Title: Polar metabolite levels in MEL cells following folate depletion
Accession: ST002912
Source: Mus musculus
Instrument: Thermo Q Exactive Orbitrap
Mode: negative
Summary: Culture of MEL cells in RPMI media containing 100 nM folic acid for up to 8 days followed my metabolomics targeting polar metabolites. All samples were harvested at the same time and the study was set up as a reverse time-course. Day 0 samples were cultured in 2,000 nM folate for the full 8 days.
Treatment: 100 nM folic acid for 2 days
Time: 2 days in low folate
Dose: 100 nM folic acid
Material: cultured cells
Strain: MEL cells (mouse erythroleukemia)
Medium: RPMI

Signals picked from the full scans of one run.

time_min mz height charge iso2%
15.41 129.020 6.1e5 - -
15.46 94.981 3.5e6 - -
15.71 94.981 3.1e6 - -
15.76 129.020 5.8e5 - -
15.89 94.981 3.3e6 - -
15.92 89.025 6.4e5 - -
16.17 94.981 3.3e6 - -
16.39 89.025 6.7e5 - -
16.39 129.020 6.0e5 - -
16.54 94.981 3.3e6 - -
16.54 84.009 6.4e5 - -
16.70 94.981 3.1e6 - -
16.85 89.025 6.8e5 - -
17.12 94.993 5.9e5 - -
17.43 89.025 6.2e5 - -
17.58 94.981 3.0e6 - -
17.65 194.906 8.1e5 - -
17.68 94.993 6.9e5 - -
17.70 94.981 2.9e6 - -
17.78 89.025 6.8e5 - -
17.80 94.981 3.0e6 - -
17.88 94.981 2.9e6 - -
17.95 84.009 6.7e5 - -
18.00 94.993 7.1e5 - -
18.00 89.025 6.0e5 - -
18.31 94.993 7.6e5 - -
18.43 94.993 7.8e5 - -
18.58 100.986 1.6e6 - -
18.66 100.986 4.2e6 - -
18.68 89.025 6.5e5 - -
18.81 89.025 7.4e5 - -
18.88 94.981 3.4e6 - -
18.90 100.986 3.5e7 - -
18.97 140.978 9.0e6 - -
18.97 182.989 6.0e5 - -
19.02 123.971 8.4e5 - -
19.02 124.972 6.4e5 - -
19.02 188.931 5.9e5 - -
19.05 230.936 1.2e6 - -
19.07 296.909 7.6e5 - -
19.07 739.264 6.1e5 2 -
19.07 864.725 6.1e5 - -
19.09 665.782 5.4e6 - -
19.09 559.817 5.1e6 - -
19.09 613.804 1.3e6 - -
19.09 789.410 1.3e6 - -
19.09 652.793 1.1e6 1 68
19.09 767.419 1.0e6 - -
19.09 825.734 1.0e6 1 -
19.09 950.694 7.6e5 1 -
19.09 560.319 7.4e5 - -
19.09 895.374 7.1e5 - -
19.12 100.986 4.9e7 1 1
19.12 632.797 4.6e6 1 -
19.12 685.780 4.6e6 - -
19.12 401.371 2.4e6 1 -
19.12 270.943 1.6e6 - -
19.12 526.830 1.6e6 - -
19.12 310.936 1.2e6 - -
19.12 376.908 1.1e6 - -
19.12 802.742 1.1e6 - -
19.12 613.302 8.8e5 1 -
19.12 580.315 8.8e5 2 -
19.12 80.012 7.0e5 - -
19.14 400.869 6.4e7 1 2
19.14 334.897 5.2e7 - -
19.14 294.904 5.0e7 1 -
19.14 162.961 2.8e7 1 -
19.14 347.887 2.7e7 1 -
19.14 367.883 2.7e7 1 -
19.14 440.862 2.1e7 1 3
19.14 268.925 1.5e7 - -
19.14 506.833 1.4e7 1 4
19.14 144.976 9.5e6 1 -
19.14 184.968 7.0e6 1 -
19.14 579.813 5.4e6 1 -
19.14 738.762 3.9e6 1 -
19.14 771.749 3.1e6 - -
19.14 314.901 2.8e6 1 -
19.14 348.389 2.7e6 2 -
19.14 368.385 2.6e6 2 -
19.14 791.745 2.6e6 - -
19.14 844.729 2.0e6 1 -
19.14 453.851 1.9e6 1 -
19.14 484.852 1.8e6 - -
19.14 145.984 1.6e6 - -
19.14 754.089 1.2e6 - -
19.14 732.096 1.2e6 - -
19.14 683.445 1.1e6 - -
19.14 666.284 9.6e5 2 -
19.14 295.406 9.6e5 - -
19.14 416.901 9.4e5 - -
19.14 838.064 8.7e5 - -
19.14 873.384 8.7e5 - -
19.14 719.267 8.1e5 2 -
19.14 482.872 6.3e5 - -
19.16 188.940 9.0e7 1 -
19.16 228.932 8.0e7 - -
19.16 122.968 7.6e7 - -
19.16 166.958 1.8e7 1 -
19.16 612.800 1.7e7 - -
19.16 206.950 1.2e7 1 -
19.16 140.978 1.1e7 1 -
19.16 824.731 9.8e6 - -
19.16 718.766 6.8e6 - -
19.16 930.695 5.1e6 1 -
19.16 312.915 4.8e6 1 -
19.16 897.710 1.4e6 - -
19.16 908.711 1.0e6 - -
19.16 983.679 7.4e5 1 -
19.16 758.760 7.3e5 1 28
19.16 772.251 7.0e5 2 -
19.16 696.775 6.4e5 - -
19.19 546.826 6.9e6 - -
19.19 171.961 2.3e6 - -
19.19 277.925 1.8e6 - -
19.19 877.714 1.5e6 - -
19.19 343.898 1.2e6 - -
19.19 336.902 9.7e5 - -
19.19 237.933 9.0e5 - -
19.19 860.053 8.6e5 - -
19.19 686.282 7.7e5 2 -
19.19 633.298 7.6e5 2 -
19.19 825.232 6.8e5 - -
19.19 970.690 6.2e5 - -
19.21 144.976 8.4e6 - -
19.21 204.971 2.1e6 - -
19.21 335.900 1.9e6 - -
19.21 272.922 1.6e6 - -
19.23 229.936 1.9e6 - -
19.23 164.979 7.6e5 - -
19.23 188.931 6.1e5 - -
19.26 190.944 1.2e6 - -
19.26 96.988 1.1e6 - -
19.42 100.986 3.4e7 - -
19.47 408.856 8.7e5 - -
19.47 375.870 6.7e5 1 -
19.50 355.874 8.6e5 1 -
19.52 416.843 2.4e6 1 6
19.52 456.836 1.0e6 1 6
19.52 522.808 6.5e5 - -
19.54 310.879 3.6e6 1 7
19.54 350.871 2.6e6 1 4
19.57 244.906 5.8e6 1 7
19.59 204.914 1.2e7 1 7
19.59 72.970 2.6e6 - -
19.59 366.845 1.4e6 - -
19.59 432.817 1.2e6 1 13
19.59 140.940 8.4e5 - -
19.62 326.853 2.7e6 1 13
19.62 448.791 9.5e5 - -
19.64 260.880 4.5e6 1 13
19.64 382.819 1.1e6 1 22
19.64 156.952 1.0e6 - -
19.64 200.942 9.9e5 - -
19.67 138.942 1.1e7 1 7
19.67 464.765 6.8e5 - -
19.67 95.986 6.0e5 - -
19.69 182.932 3.9e6 1 8
19.69 342.827 2.5e6 1 22
19.71 220.888 1.4e7 1 14
19.71 398.793 1.1e6 - -
19.71 480.739 7.3e5 1 36
19.74 320.845 1.6e6 1 20
19.76 72.970 8.8e6 - -
19.76 276.854 5.3e6 1 21
19.76 358.801 3.3e6 1 31
19.76 95.986 9.1e5 - -
19.76 420.801 6.6e5 1 -
19.79 414.767 1.5e6 - -
19.81 458.758 6.3e5 - -
19.83 496.713 1.2e6 1 42
19.86 236.862 3.5e7 - -
19.86 216.916 1.5e6 - -
19.86 74.968 7.4e5 - -
19.88 116.960 4.9e7 1 8
19.88 160.950 2.0e7 1 8
19.88 154.916 1.8e7 1 16
19.88 198.906 1.4e7 1 15
19.88 292.828 7.9e6 1 27
19.88 238.860 7.5e6 - -
19.88 430.741 1.9e6 1 47
19.88 260.906 1.8e6 - -
19.88 172.926 7.7e5 - -
19.88 254.872 7.3e5 - -
19.91 72.970 9.0e6 - -
19.91 139.976 1.3e6 - -
19.93 336.819 8.0e6 1 30
19.93 374.775 5.0e6 1 35
19.93 436.775 3.0e6 1 38
19.93 298.862 1.9e6 - -
19.93 512.687 1.6e6 1 52
19.93 474.731 1.3e6 1 45
19.93 237.865 8.8e5 - -
19.93 536.731 8.0e5 1 -
19.93 398.819 7.3e5 1 -
19.95 612.646 7.1e5 1 64
20.00 95.986 9.6e5 1 10
20.10 72.970 7.2e6 - -
20.27 72.970 3.7e6 - -
20.29 94.981 2.8e6 - -
20.32 72.970 4.3e6 - -
20.42 94.993 8.9e5 - -
20.60 94.993 9.0e5 - -
